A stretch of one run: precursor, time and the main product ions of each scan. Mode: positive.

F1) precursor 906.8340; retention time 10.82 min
158.9603[817], 200.9575[289], 218.9108[201], 226.8821[247]
226.9490[10000], 227.9525[631], 270.9546[270], 270.9770[390]
294.9380[1036], 299.0645[220], 362.9203[3662], 363.1064[207]
371.1157[210], 430.8444[371], 430.9100[2678], 431.9438[284]
498.8973[700], 566.8886[509], 634.8329[270], 702.7919[215]
836.5586[212], 837.5622[207], 837.6385[210], 839.6277[223]
902.7374[220]

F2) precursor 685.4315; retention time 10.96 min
134.0118[578], 218.9120[635], 226.9438[1600], 616.5572[569]
617.5699[1163], 618.5541[1279], 618.5767[1444], 619.5285[1552]
619.5782[1213], 685.4278[10000]

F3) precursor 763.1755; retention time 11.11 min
136.0043[498], 158.9640[1438], 167.0557[1633], 168.0530[795]
182.0898[523], 200.9498[776], 216.9133[1677], 218.9165[1009]
219.9226[536], 226.9100[908], 226.9535[5215], 227.0422[586]
228.0064[536], 239.0860[492], 240.0870[750], 270.9756[1582]
281.0487[605], 284.9126[548], 284.9931[719], 287.9995[561]
299.0543[2006], 300.0636[1217], 301.0574[1425], 343.0045[479]
352.8953[920], 357.0813[693], 359.0273[1141], 360.0211[782]
361.0188[700], 417.0457[712], 498.4883[530], 630.4849[486]
630.5392[788], 630.5775[920], 692.5798[586], 763.1778[10000]

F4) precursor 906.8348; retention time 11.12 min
158.9639[885], 226.9503[10000], 227.9564[636], 228.9540[249]
243.9332[256], 292.9493[231], 294.8628[371], 294.9340[1378]
298.0270[478], 362.9263[5269], 363.9230[292], 364.9201[298]
430.9059[2810], 431.9106[499], 498.8995[1339], 566.8749[320]
569.9982[204], 587.5584[219], 631.5667[216], 634.8735[295]
654.6322[243], 655.8570[280], 836.7049[216], 904.7230[414]

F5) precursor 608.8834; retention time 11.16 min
134.0139[600], 135.0020[4919], 158.9690[934], 184.9731[516]
200.9518[10000], 216.9262[668], 226.9470[1427], 236.2433[554]
250.2450[623], 265.2734[744], 268.9522[577], 268.9955[744]
270.9685[1943], 272.9673[797], 281.2491[600], 336.9165[554]

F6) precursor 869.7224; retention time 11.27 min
97.0960[728], 135.0059[683], 158.9596[1569], 176.9817[518]
226.9526[10000], 227.9362[751], 256.9491[511], 270.9756[991]
294.9346[811], 319.2246[1194], 336.9360[555], 352.9171[526]
362.9081[2612], 380.0223[503], 392.8745[548], 404.8995[593]
430.8770[976], 430.9279[2169], 460.8819[571], 462.8637[683]
463.1317[555], 498.9150[826], 550.4766[563], 615.4915[638]
707.1431[586], 867.6497[901], 867.7078[3535]

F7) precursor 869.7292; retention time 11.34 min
135.0013[1320], 158.9664[1648], 200.9525[1245], 216.9256[1177]
226.9501[10000], 251.2392[561], 270.9774[1443], 294.9088[479]
294.9487[684], 319.2225[1758], 320.2173[527], 325.2109[575]
362.9221[2094], 396.9010[472], 420.8621[623], 430.9166[1060]
460.8659[930], 464.8560[458], 498.9110[493], 499.4027[533]
566.8923[1115], 573.4948[472], 586.9592[493], 615.4805[533]
630.5991[465], 639.4958[554], 867.4952[581], 867.5917[793]
867.7198[3159], 869.7324[2333]

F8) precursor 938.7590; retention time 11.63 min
158.9599[620], 200.9558[692], 226.9486[10000], 270.9695[684]
294.9305[1127], 319.2205[636], 335.2157[596], 362.9229[4299]
392.8825[773], 393.0007[701], 430.8092[555], 430.8893[1610]
430.9132[1417], 437.1754[644], 460.8749[644], 460.9202[540]
498.9036[999], 566.9012[991], 670.5928[660], 807.5419[540]
869.6675[668], 908.7643[564]

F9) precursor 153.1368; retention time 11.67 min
96.0717[545], 98.0728[395], 111.0909[762], 116.0568[411]
125.1034[1106], 153.1368[10000]

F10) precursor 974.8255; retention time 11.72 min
158.9638[1254], 226.8648[473], 226.9520[10000], 227.9500[700]
242.8956[384], 270.9766[477], 286.9622[339], 294.9384[1931]
298.0049[352], 298.0316[500], 336.9362[339], 360.9164[312]
362.9211[5581], 363.8936[375], 430.9175[5859], 431.9226[401]
498.9029[977], 499.9222[303], 566.8795[986], 634.8804[897]
807.4144[299]

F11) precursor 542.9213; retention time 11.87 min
132.9853[731], 134.0107[1027], 134.9995[10000], 200.9565[1713]
204.0566[540], 226.9500[928], 256.2609[837], 270.9707[1256]
283.2503[677], 284.2656[548], 311.2957[1187]

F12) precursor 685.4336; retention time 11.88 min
135.0052[1214], 158.9673[1421], 226.9421[1590], 230.9782[862]
317.2057[813], 319.2233[10000], 320.2196[2270], 321.2406[1359]
411.1334[874]

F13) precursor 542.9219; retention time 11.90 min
132.9707[471], 134.9631[523], 134.9988[10000], 158.9601[671]
200.9488[2059], 204.0678[575], 204.9884[523], 256.2470[452]
257.2567[775], 270.9458[729], 270.9788[865], 272.0487[478]
284.2798[768], 312.2972[633]

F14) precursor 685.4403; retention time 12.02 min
158.9622[3557], 226.9463[5956], 265.9617[1887], 280.9989[2398]
292.9420[2022], 311.0134[1941], 319.2196[10000], 682.6132[2560]

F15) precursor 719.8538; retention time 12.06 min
134.9950[771], 158.9608[3254], 172.9915[740], 176.0663[1273]
200.9234[629], 207.9742[565], 226.9116[1918], 226.9511[10000]
243.9293[1934], 244.9782[2411], 270.9729[1106], 276.9512[692]
294.9300[629], 311.0048[549], 311.8826[541], 311.9355[716]
312.0094[668], 312.0425[740], 313.0186[787], 314.9983[549]
362.9274[1448], 379.9039[557], 380.9448[931], 717.5341[581]

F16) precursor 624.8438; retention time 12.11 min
134.9986[1259], 158.9605[1809], 190.7938[432], 200.9489[1202]
206.9953[426], 216.9186[3162], 217.9211[520], 218.9165[901]
226.9483[3069], 236.9357[420], 244.9752[564], 248.9769[476]
268.9255[601], 270.9673[526], 284.2586[651], 294.9363[438]
294.9659[420], 331.0197[438], 331.9459[782], 353.9038[420]
393.9769[839], 415.9535[420], 455.9855[1202], 475.9845[1234]
477.9885[1052], 478.9613[426], 540.0021[2279], 541.0128[595]
544.0313[432], 558.0305[707], 621.2911[482], 622.0277[10000]
623.0414[3606]

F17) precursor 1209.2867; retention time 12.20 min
158.9632[1993], 200.9299[1194], 200.9515[993], 226.9478[10000]
294.9322[712], 362.9252[2396], 363.9281[540], 394.9004[532]
430.7589[504], 430.9188[1058], 462.8509[590], 472.9087[554]
498.8312[554], 498.9156[648], 530.8607[612], 566.8618[712]
598.7757[504], 598.8334[511], 611.2139[798], 619.6061[583]
634.8721[518], 645.4485[482], 692.8264[482], 725.5742[597]
744.8365[497], 760.8250[489], 835.6689[597], 838.7972[590]
870.8205[633], 1016.8248[705], 1063.8411[662], 1076.6996[828]
1207.0475[648], 1207.1593[568], 1207.2881[2482], 1209.2806[4014]

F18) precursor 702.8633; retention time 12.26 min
158.9617[1907], 184.0704[681], 226.9498[10000], 227.9511[392]
294.9393[419], 362.9235[1030], 430.9134[421]

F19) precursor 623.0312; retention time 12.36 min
200.9567[574], 226.9685[439], 236.9138[386], 265.9256[555]
280.8967[659], 282.8859[427], 287.9505[674], 289.9340[521]
290.0049[390], 290.9271[510], 291.9349[408], 309.9425[701]
311.9433[431], 329.9628[626], 331.9604[1870], 333.9591[510]
351.9526[1102], 352.9324[566], 373.9614[547], 393.9059[521]
393.9618[2893], 395.9745[978], 413.9767[2218], 415.9702[1593]
416.9671[420], 455.9738[1206], 457.9850[794], 475.9285[487]
475.9797[1225], 477.9893[3908], 539.9238[626], 540.0105[10000]
540.9635[435], 540.9996[697], 558.0243[3303], 623.0322[7384]

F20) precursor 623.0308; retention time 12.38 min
125.9918[604], 167.9961[558], 208.9602[530], 247.9286[544]
254.9236[455], 265.9332[598], 268.9845[472], 269.9331[715]
274.9293[518], 280.8811[486], 287.9447[661], 289.9380[498]
290.9194[913], 329.9624[610], 331.9542[1311], 332.9506[463]
351.9515[1108], 352.9537[449], 353.9597[755], 391.9682[538]
393.9669[2271], 411.9810[755], 413.9621[1408], 415.9711[1625]
455.9819[3319], 457.9719[684], 475.9938[2333], 477.9307[924]
477.9908[4301], 478.9643[933], 496.0031[587], 540.0095[10000]
541.0095[672], 558.0150[3987], 558.9819[475], 623.0304[9598]

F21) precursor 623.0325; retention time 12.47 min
125.9918[327], 204.9704[392], 247.9300[526], 268.9884[331]
274.9262[435], 287.9453[421], 289.9445[902], 290.9202[397]
292.9328[314], 309.9490[445], 311.9421[338], 329.9481[498]
331.9501[1088], 333.9470[418], 351.9588[913], 353.9507[596]
373.9624[514], 393.9711[2046], 395.9655[435], 411.9843[531]
413.9767[1529], 414.9679[412], 415.9633[1482], 416.9591[433]
455.9846[2102], 457.9779[675], 475.9923[2240], 477.9892[4272]
478.9956[439], 494.0098[361], 539.8857[459], 540.0052[10000]
541.0032[1115], 558.0165[3589], 559.0197[607], 623.0291[9430]

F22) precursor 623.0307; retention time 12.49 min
125.9908[583], 204.9753[452], 245.9371[350], 269.9395[382]
287.9474[577], 289.9453[666], 290.9273[428], 292.9268[359]
331.9543[1270], 333.9531[665], 349.9687[422], 351.9588[1023]
353.9547[508], 371.9713[435], 373.9614[621], 393.9716[1541]
411.9854[347], 413.9778[1452], 415.9666[1394], 416.9627[442]
455.9210[365], 455.9883[1812], 457.9799[856], 475.9952[2224]
477.9888[3201], 478.9738[386], 540.0035[9912], 541.0137[1235]
558.0183[3433], 559.0225[362], 623.0307[10000]

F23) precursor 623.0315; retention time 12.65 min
245.9350[457], 248.9827[431], 267.9389[370], 269.9395[398]
274.9316[372], 287.9425[490], 289.9411[1057], 290.9261[721]
291.9395[551], 292.9326[346], 311.9410[407], 329.9540[415]
331.9527[1838], 333.9520[574], 349.9614[570], 351.9634[827]
352.9459[510], 353.9541[843], 373.9687[624], 393.9670[2281]
395.9659[540], 411.9807[422], 413.9756[1762], 415.9731[1376]
416.9544[450], 455.9845[2004], 457.9864[768], 475.9924[2748]
477.9898[4673], 478.9879[511], 540.0063[10000], 541.0132[1362]
558.0176[3408], 559.0179[548], 623.0342[9477]

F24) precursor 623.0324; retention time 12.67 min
247.9320[333], 269.9282[334], 287.9480[635], 289.9372[605]
290.9293[487], 291.9360[613], 292.9191[310], 311.9464[321]
329.9517[401], 331.9539[1203], 333.9448[400], 349.9624[433]
351.9570[932], 352.9510[435], 353.9543[524], 354.9461[363]
371.9701[421], 373.9569[388], 391.9701[374], 393.9711[2413]
395.9691[480], 413.9766[1650], 414.9694[321], 415.9714[1549]
416.9557[318], 455.9896[1903], 457.9797[739], 475.9902[2236]
477.9888[4035], 478.9863[383], 540.0062[10000], 541.0087[1102]
558.0195[3167], 559.0176[505], 623.0327[8689]

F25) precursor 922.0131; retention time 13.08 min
621.9977[468], 622.0253[510], 677.9688[534], 789.9686[408]
790.0074[480], 922.0153[10000]

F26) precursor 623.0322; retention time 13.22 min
125.9906[417], 245.9371[373], 267.9426[336], 269.9374[581]
287.9485[440], 288.9265[341], 289.9433[953], 290.9281[420]
291.9403[544], 329.9479[429], 331.9524[1280], 333.9518[556]
351.9619[848], 353.9533[582], 373.9640[422], 391.9690[343]
393.9679[2550], 411.9805[362], 413.9753[1844], 415.9728[1421]
416.9596[420], 455.9847[1676], 457.9876[880], 475.9913[2338]
477.9899[3902], 478.9832[476], 540.0068[10000], 541.0093[1138]
558.0162[3578], 559.0261[351], 623.0305[9368]

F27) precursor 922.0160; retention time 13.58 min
790.0265[524], 922.0132[10000]

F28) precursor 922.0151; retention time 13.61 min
462.9369[333], 464.5674[351], 711.9339[338], 789.9951[328]
922.0152[10000]

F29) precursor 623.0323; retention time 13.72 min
204.9687[331], 269.9372[450], 287.9467[381], 289.9413[734]
290.9276[493], 291.9375[484], 309.9554[341], 329.9577[354]
331.9531[1406], 333.9463[432], 349.9623[365], 351.9599[792]
353.9560[448], 373.9659[525], 391.9713[346], 393.9681[2370]
395.9697[521], 411.9794[321], 413.9724[1315], 414.9630[326]
415.9716[1577], 416.9690[363], 455.9863[1992], 457.9888[723]
475.9922[2757], 477.9874[4555], 478.9910[629], 540.0063[10000]
541.0087[1141], 558.0168[3600], 623.0329[9509]

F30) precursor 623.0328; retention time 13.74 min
125.9884[401], 247.9335[337], 267.9410[399], 269.9350[322]
287.9469[517], 288.9312[315], 289.9380[798], 290.9259[447]
291.9380[535], 309.9512[328], 311.9455[381], 329.9568[409]
331.9532[1221], 333.9481[403], 349.9583[426], 351.9597[789]
352.9427[389], 353.9517[494], 373.9663[434], 393.9684[2373]
395.9667[513], 411.9839[335], 413.9748[1495], 415.9715[1379]
455.9877[2109], 457.9838[686], 475.9931[2299], 477.9080[343]
477.9884[4069], 478.9826[670], 540.0051[10000], 541.0068[1066]
558.0182[3419], 559.0176[466], 623.0325[8617]

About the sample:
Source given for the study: animalia
MS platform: maXis
Preparation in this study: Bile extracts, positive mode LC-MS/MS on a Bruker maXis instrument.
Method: positive mode LC-MS/MS, maXis
Material: bile
Dataset: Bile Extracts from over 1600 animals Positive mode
